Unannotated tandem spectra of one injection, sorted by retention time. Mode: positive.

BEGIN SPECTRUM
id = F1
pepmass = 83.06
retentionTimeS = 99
m/z (Th)	Int.
80.035	0.65
83.061	1.00
END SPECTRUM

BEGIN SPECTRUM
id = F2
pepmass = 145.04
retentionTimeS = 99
m/z (Th)	Int.
84.960	0.11
97.008	0.02
103.956	0.04
116.966	0.03
121.966	0.59
122.020	1.00
END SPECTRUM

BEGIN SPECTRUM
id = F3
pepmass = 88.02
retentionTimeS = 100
m/z (Th)	Int.
76.999	0.43
79.019	0.65
86.004	1.00
86.008	0.48
88.023	0.25
END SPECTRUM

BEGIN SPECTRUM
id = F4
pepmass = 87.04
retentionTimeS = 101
m/z (Th)	Int.
77.999	1.00
END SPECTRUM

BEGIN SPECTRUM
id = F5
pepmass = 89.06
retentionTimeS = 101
m/z (Th)	Int.
77.999	0.22
86.004	0.03
87.005	1.00
89.060	0.03
END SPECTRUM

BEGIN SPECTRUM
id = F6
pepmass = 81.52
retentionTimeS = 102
m/z (Th)	Int.
79.019	0.74
79.055	1.00
END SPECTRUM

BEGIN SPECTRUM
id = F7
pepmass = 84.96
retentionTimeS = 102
m/z (Th)	Int.
84.960	1.00
85.029	0.16
85.051	0.02
85.066	0.10
END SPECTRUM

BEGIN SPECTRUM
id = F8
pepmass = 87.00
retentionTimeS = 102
m/z (Th)	Int.
77.999	1.00
85.008	0.18
END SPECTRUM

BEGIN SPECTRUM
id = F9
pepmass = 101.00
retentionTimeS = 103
m/z (Th)	Int.
82.012	0.03
82.943	0.07
83.050	1.00
83.086	0.02
89.003	0.10
90.001	0.02
98.008	0.02
END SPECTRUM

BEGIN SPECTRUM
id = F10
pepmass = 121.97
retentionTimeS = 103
m/z (Th)	Int.
80.946	0.73
98.956	0.20
116.967	1.00
END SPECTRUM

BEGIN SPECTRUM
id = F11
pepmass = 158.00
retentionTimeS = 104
m/z (Th)	Int.
78.998	0.14
97.008	0.25
106.992	0.86
125.003	1.00
158.003	0.05
END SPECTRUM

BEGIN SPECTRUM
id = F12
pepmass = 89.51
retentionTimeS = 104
m/z (Th)	Int.
75.497	0.06
77.999	0.28
87.005	1.00
87.506	0.02
END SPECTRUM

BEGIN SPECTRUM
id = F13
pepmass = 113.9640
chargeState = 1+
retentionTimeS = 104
m/z (Th)	Int.
79.055	0.07
86.060	0.05
90.948	1.00
91.058	0.08
96.081	0.03
108.959	0.07
113.964	0.46
END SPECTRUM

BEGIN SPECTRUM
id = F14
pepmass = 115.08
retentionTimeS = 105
m/z (Th)	Int.
78.950	0.06
79.055	0.07
87.045	0.04
90.948	0.05
91.949	0.05
97.065	1.00
97.102	0.05
END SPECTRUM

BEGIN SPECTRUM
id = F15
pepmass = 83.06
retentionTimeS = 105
m/z (Th)	Int.
80.035	0.22
83.061	1.00
END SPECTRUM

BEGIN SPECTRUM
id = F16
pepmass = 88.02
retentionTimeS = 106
m/z (Th)	Int.
76.999	0.48
79.018	0.17
86.004	1.00
86.008	0.56
88.022	0.65
END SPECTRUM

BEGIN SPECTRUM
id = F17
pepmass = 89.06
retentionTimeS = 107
m/z (Th)	Int.
77.999	0.25
86.004	0.04
87.005	1.00
89.060	0.03
END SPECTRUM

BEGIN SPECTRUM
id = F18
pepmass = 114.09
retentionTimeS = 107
m/z (Th)	Int.
79.055	0.05
86.061	0.03
90.948	0.64
91.058	0.06
96.082	0.03
108.959	0.05
114.092	1.00
END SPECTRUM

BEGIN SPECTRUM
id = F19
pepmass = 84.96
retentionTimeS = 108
m/z (Th)	Int.
84.960	1.00
85.029	0.15
85.052	0.02
85.065	0.11
85.077	0.01
END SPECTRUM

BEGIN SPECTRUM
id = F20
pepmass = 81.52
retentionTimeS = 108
m/z (Th)	Int.
79.019	0.81
79.055	1.00
END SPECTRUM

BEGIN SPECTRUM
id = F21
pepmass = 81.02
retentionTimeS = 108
m/z (Th)	Int.
79.019	0.01
79.055	0.28
81.018	1.00
END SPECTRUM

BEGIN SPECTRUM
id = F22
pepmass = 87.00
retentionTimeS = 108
m/z (Th)	Int.
78.000	1.00
END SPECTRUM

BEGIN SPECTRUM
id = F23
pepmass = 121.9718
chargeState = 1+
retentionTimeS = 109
m/z (Th)	Int.
80.946	0.75
98.956	0.22
116.967	1.00
END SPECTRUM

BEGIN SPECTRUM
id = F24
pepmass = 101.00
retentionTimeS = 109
m/z (Th)	Int.
82.942	0.06
83.050	1.00
83.086	0.02
89.003	0.13
98.008	0.04
101.004	0.03
END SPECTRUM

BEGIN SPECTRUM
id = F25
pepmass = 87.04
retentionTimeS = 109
m/z (Th)	Int.
87.005	0.27
87.045	1.00
87.081	0.07
87.092	0.06
END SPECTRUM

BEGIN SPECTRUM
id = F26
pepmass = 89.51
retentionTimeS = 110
m/z (Th)	Int.
75.497	0.05
77.999	0.23
87.005	1.00
END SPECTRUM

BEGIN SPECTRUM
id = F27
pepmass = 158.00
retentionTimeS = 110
m/z (Th)	Int.
78.998	0.12
97.008	0.23
102.092	0.05
106.992	0.91
113.964	0.02
125.003	1.00
158.003	0.05
END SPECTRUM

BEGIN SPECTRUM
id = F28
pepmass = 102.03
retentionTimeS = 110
m/z (Th)	Int.
78.998	0.29
79.019	0.68
84.053	0.23
88.024	0.18
97.008	1.00
99.999	0.12
END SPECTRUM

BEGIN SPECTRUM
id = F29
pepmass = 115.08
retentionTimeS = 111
m/z (Th)	Int.
78.950	0.05
79.055	0.07
90.948	0.06
91.949	0.05
97.065	1.00
97.102	0.05
END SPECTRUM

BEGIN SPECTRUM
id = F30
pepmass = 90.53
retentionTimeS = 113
m/z (Th)	Int.
79.018	0.92
84.946	0.08
87.005	0.05
88.005	1.00
88.024	0.27
END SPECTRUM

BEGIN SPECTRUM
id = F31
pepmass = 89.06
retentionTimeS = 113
m/z (Th)	Int.
77.999	0.28
86.007	0.03
87.005	1.00
89.060	0.03
END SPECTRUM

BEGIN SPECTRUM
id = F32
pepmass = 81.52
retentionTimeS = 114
m/z (Th)	Int.
79.018	0.44
79.055	1.00
END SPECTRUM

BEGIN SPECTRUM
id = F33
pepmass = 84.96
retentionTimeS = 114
m/z (Th)	Int.
84.960	1.00
85.029	0.14
85.052	0.03
85.065	0.12
END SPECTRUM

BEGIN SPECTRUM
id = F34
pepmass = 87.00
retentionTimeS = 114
m/z (Th)	Int.
77.999	1.00
END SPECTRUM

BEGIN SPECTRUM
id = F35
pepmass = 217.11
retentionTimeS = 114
m/z (Th)	Int.
89.060	0.06
101.060	0.09
111.044	0.56
129.055	0.07
130.032	0.06
147.080	0.06
155.070	0.84
173.081	1.00
175.936	0.05
193.947	0.43
END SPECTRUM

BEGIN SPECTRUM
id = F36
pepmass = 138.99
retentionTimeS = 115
m/z (Th)	Int.
79.949	0.24
97.960	0.10
114.971	0.02
115.970	1.00
116.973	0.03
121.029	0.07
END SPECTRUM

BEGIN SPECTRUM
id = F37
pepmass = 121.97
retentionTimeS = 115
m/z (Th)	Int.
80.946	0.72
98.956	0.22
116.966	1.00
END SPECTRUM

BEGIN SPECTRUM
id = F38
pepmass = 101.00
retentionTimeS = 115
m/z (Th)	Int.
82.012	0.07
82.942	0.04
83.050	1.00
83.086	0.03
89.003	0.14
98.008	0.03
END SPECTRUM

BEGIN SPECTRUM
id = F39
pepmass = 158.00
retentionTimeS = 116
m/z (Th)	Int.
78.998	0.13
97.008	0.25
102.092	0.04
106.992	0.85
125.003	1.00
158.003	0.06
END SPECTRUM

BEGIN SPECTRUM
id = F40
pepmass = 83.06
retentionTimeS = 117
m/z (Th)	Int.
80.035	0.40
83.061	1.00
END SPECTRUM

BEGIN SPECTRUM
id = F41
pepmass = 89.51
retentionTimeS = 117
m/z (Th)	Int.
77.999	0.25
87.005	1.00
END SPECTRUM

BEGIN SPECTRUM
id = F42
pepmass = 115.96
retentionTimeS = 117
m/z (Th)	Int.
75.027	0.89
79.949	0.09
92.948	0.06
93.037	1.00
98.069	0.05
115.963	0.06
END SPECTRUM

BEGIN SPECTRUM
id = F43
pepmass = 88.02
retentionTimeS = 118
m/z (Th)	Int.
76.999	0.20
79.018	0.14
83.017	0.10
86.004	1.00
86.008	0.32
88.022	0.26
END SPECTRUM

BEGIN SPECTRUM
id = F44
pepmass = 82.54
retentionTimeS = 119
m/z (Th)	Int.
75.606	0.10
80.035	1.00
END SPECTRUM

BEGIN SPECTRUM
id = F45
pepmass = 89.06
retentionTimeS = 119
m/z (Th)	Int.
77.999	0.29
86.004	0.03
87.005	1.00
89.060	0.03
END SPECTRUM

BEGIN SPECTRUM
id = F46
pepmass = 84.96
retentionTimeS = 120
m/z (Th)	Int.
84.960	1.00
85.029	0.14
85.051	0.02
85.065	0.14
END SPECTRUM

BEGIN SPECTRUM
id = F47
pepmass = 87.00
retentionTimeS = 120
m/z (Th)	Int.
77.999	1.00
END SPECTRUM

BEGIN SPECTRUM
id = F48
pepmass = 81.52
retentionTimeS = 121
m/z (Th)	Int.
79.018	0.83
79.055	1.00
END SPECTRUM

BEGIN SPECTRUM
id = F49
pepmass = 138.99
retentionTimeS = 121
m/z (Th)	Int.
79.949	0.26
93.070	0.03
97.960	0.12
114.971	0.03
115.970	1.00
116.973	0.02
121.029	0.09
121.101	0.02
138.986	0.69
END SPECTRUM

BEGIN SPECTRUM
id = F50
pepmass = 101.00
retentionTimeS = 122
m/z (Th)	Int.
82.943	0.03
83.013	0.02
83.050	1.00
89.003	0.16
90.002	0.02
98.007	0.07
101.004	0.03
END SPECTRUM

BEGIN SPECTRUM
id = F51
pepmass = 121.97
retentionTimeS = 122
m/z (Th)	Int.
80.946	0.80
98.956	0.20
116.966	1.00
END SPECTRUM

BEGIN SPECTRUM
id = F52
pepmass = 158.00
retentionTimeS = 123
m/z (Th)	Int.
78.998	0.12
97.008	0.23
102.092	0.05
106.992	0.88
125.003	1.00
158.003	0.05
END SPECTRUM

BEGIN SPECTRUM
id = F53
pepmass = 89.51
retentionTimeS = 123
m/z (Th)	Int.
77.999	0.27
87.005	1.00
END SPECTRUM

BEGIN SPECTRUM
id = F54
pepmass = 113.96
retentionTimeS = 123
m/z (Th)	Int.
79.055	0.08
86.061	0.02
90.948	1.00
91.058	0.13
96.082	0.03
97.066	0.03
108.959	0.08
END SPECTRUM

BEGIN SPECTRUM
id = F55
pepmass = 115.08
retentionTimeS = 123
m/z (Th)	Int.
78.950	0.05
79.055	0.07
83.906	0.02
87.044	0.03
91.949	0.05
97.065	1.00
END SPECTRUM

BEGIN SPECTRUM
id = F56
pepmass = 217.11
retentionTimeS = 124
m/z (Th)	Int.
89.060	0.10
101.060	0.12
111.045	0.51
129.055	0.12
129.069	0.07
155.070	1.00
173.081	1.00
175.936	0.07
193.948	0.45
199.096	0.08
END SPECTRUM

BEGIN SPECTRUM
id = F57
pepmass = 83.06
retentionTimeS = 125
m/z (Th)	Int.
80.035	1.00
83.061	0.89
END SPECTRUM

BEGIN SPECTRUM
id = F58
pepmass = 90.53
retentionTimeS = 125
m/z (Th)	Int.
79.018	1.00
87.005	0.04
88.005	0.71
88.024	0.40
END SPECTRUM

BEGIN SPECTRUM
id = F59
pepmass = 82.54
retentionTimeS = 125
m/z (Th)	Int.
80.035	1.00
82.538	0.14
END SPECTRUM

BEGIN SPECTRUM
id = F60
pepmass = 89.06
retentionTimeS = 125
m/z (Th)	Int.
77.999	0.22
87.005	1.00
89.061	0.03
END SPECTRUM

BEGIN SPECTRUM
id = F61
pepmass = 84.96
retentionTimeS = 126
m/z (Th)	Int.
82.036	0.01
84.960	1.00
END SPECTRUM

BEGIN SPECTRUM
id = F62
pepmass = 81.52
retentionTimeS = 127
m/z (Th)	Int.
79.018	0.82
79.055	1.00
END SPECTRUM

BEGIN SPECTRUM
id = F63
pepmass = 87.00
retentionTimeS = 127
m/z (Th)	Int.
78.000	1.00
85.007	0.30
END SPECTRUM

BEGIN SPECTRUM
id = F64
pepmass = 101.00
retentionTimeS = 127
m/z (Th)	Int.
82.943	0.04
83.050	1.00
83.086	0.04
89.003	0.15
98.008	0.03
101.004	0.03
END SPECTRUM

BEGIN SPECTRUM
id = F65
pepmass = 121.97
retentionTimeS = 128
m/z (Th)	Int.
80.946	0.74
98.956	0.21
116.967	1.00
END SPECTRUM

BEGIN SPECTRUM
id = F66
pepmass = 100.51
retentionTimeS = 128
m/z (Th)	Int.
76.999	0.04
82.074	0.15
82.942	0.07
83.050	1.00
83.086	0.40
86.004	0.23
89.003	0.67
95.010	0.08
98.008	0.38
END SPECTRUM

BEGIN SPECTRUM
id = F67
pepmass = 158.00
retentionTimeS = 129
m/z (Th)	Int.
78.998	0.09
97.008	0.25
102.092	0.08
106.992	0.89
111.969	0.05
125.003	1.00
158.004	0.04
END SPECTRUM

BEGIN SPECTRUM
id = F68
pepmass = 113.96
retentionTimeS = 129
m/z (Th)	Int.
79.055	0.05
86.061	0.02
90.948	1.00
91.058	0.10
96.081	0.03
108.959	0.07
END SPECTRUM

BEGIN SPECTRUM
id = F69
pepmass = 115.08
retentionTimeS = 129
m/z (Th)	Int.
79.055	0.04
90.948	0.05
91.949	0.03
97.065	1.00
97.102	0.05
END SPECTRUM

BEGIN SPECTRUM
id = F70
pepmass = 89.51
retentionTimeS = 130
m/z (Th)	Int.
75.497	0.05
77.999	0.25
87.005	1.00
87.506	0.03
END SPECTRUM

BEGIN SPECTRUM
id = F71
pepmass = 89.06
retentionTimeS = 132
m/z (Th)	Int.
77.999	0.28
87.005	1.00
89.060	0.03
END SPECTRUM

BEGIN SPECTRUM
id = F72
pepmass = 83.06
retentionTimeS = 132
m/z (Th)	Int.
80.035	0.51
83.061	1.00
END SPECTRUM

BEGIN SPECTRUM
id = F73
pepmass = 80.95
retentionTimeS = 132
m/z (Th)	Int.
79.019	0.09
79.055	1.00
END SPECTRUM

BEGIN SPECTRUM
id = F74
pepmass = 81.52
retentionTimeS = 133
m/z (Th)	Int.
79.019	0.67
79.055	1.00
END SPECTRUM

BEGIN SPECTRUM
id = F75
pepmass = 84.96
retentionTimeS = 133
m/z (Th)	Int.
78.013	0.01
84.960	1.00
END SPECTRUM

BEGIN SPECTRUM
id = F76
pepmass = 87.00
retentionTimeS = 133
m/z (Th)	Int.
77.999	1.00
END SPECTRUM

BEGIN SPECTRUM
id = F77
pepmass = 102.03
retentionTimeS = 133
m/z (Th)	Int.
78.998	0.07
79.019	1.00
84.053	0.04
88.024	0.25
90.002	0.06
97.008	0.26
END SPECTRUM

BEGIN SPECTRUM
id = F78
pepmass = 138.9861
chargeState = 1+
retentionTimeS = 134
m/z (Th)	Int.
79.950	0.27
84.960	0.02
93.071	0.02
97.960	0.12
114.971	0.03
115.970	1.00
116.973	0.04
121.029	0.08
121.101	0.02
138.986	0.69
END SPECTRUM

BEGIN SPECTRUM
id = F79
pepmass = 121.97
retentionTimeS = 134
m/z (Th)	Int.
80.946	0.77
98.956	0.21
116.967	1.00
END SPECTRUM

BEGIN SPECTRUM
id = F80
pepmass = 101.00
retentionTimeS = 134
m/z (Th)	Int.
82.012	0.02
82.943	0.07
83.050	1.00
83.086	0.03
89.003	0.12
98.008	0.08
END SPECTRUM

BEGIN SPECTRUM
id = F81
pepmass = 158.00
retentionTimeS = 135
m/z (Th)	Int.
78.998	0.14
97.008	0.24
102.092	0.07
106.992	0.88
125.003	1.00
158.003	0.04
END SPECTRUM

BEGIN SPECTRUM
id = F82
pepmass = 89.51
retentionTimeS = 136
m/z (Th)	Int.
77.999	0.24
87.005	1.00
END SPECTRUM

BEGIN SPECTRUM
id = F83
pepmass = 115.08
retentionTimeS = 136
m/z (Th)	Int.
79.055	0.05
90.948	0.05
97.029	0.06
97.065	1.00
END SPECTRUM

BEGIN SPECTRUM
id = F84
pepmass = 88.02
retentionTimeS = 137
m/z (Th)	Int.
76.999	0.32
79.019	0.81
85.007	0.21
86.004	1.00
86.008	0.38
88.022	0.80
END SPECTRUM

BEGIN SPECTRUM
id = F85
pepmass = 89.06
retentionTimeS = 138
m/z (Th)	Int.
77.999	0.25
87.005	1.00
89.060	0.03
END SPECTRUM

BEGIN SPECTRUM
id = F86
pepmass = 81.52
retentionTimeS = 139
m/z (Th)	Int.
79.018	0.80
79.055	1.00
END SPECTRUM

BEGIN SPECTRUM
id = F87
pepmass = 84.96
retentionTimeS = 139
m/z (Th)	Int.
84.960	1.00
85.029	0.15
85.051	0.03
85.065	0.14
END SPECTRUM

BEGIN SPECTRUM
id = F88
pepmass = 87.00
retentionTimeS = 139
m/z (Th)	Int.
77.999	1.00
END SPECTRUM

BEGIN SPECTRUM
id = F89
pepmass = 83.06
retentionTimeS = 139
m/z (Th)	Int.
80.035	0.65
83.061	1.00
END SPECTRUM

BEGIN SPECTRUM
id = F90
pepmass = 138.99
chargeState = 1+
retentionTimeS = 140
m/z (Th)	Int.
79.950	0.27
93.071	0.03
97.960	0.12
114.971	0.03
115.970	1.00
116.972	0.03
121.029	0.11
121.102	0.04
138.986	0.72
END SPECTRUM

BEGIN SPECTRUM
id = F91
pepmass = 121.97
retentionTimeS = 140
m/z (Th)	Int.
80.946	0.80
98.956	0.24
116.966	1.00
END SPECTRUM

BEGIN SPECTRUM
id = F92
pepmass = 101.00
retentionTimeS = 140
m/z (Th)	Int.
83.050	1.00
89.003	0.14
91.898	0.02
98.008	0.03
END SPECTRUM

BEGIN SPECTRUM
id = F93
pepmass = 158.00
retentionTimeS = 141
m/z (Th)	Int.
78.998	0.11
97.008	0.25
102.092	0.07
106.992	0.82
125.003	1.00
158.003	0.05
END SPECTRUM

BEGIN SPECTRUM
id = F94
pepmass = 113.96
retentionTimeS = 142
m/z (Th)	Int.
79.055	0.08
86.061	0.02
90.948	1.00
91.058	0.13
96.081	0.04
96.089	0.02
108.959	0.09
END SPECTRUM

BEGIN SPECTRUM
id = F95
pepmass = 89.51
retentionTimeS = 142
m/z (Th)	Int.
77.999	0.23
87.005	1.00
END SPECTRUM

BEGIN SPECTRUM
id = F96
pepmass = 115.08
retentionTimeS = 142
m/z (Th)	Int.
79.055	0.03
90.948	0.04
97.065	1.00
97.101	0.04
END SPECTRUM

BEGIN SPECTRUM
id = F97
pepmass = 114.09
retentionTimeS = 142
m/z (Th)	Int.
79.055	0.07
86.061	0.02
90.948	0.83
91.058	0.09
96.081	0.02
108.959	0.05
114.092	1.00
END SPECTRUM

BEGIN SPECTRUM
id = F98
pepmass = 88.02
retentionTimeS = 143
m/z (Th)	Int.
76.999	0.14
79.018	0.12
86.008	1.00
88.022	0.43
END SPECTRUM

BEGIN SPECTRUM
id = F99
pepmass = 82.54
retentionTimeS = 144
m/z (Th)	Int.
77.263	0.08
80.035	1.00
END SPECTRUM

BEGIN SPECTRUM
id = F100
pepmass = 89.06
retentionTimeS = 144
m/z (Th)	Int.
77.999	0.22
86.004	0.02
87.005	1.00
END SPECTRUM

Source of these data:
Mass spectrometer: Q Exactive
Study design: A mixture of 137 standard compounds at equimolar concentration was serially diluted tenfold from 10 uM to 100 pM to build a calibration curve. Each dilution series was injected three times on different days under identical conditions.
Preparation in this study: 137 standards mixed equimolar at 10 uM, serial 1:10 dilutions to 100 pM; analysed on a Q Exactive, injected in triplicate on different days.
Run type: standard
Material: mixture of 137 standard compounds
Dose: 10 nM
Method: Q Exactive
Project: 137 Standarts QE No Background
Repository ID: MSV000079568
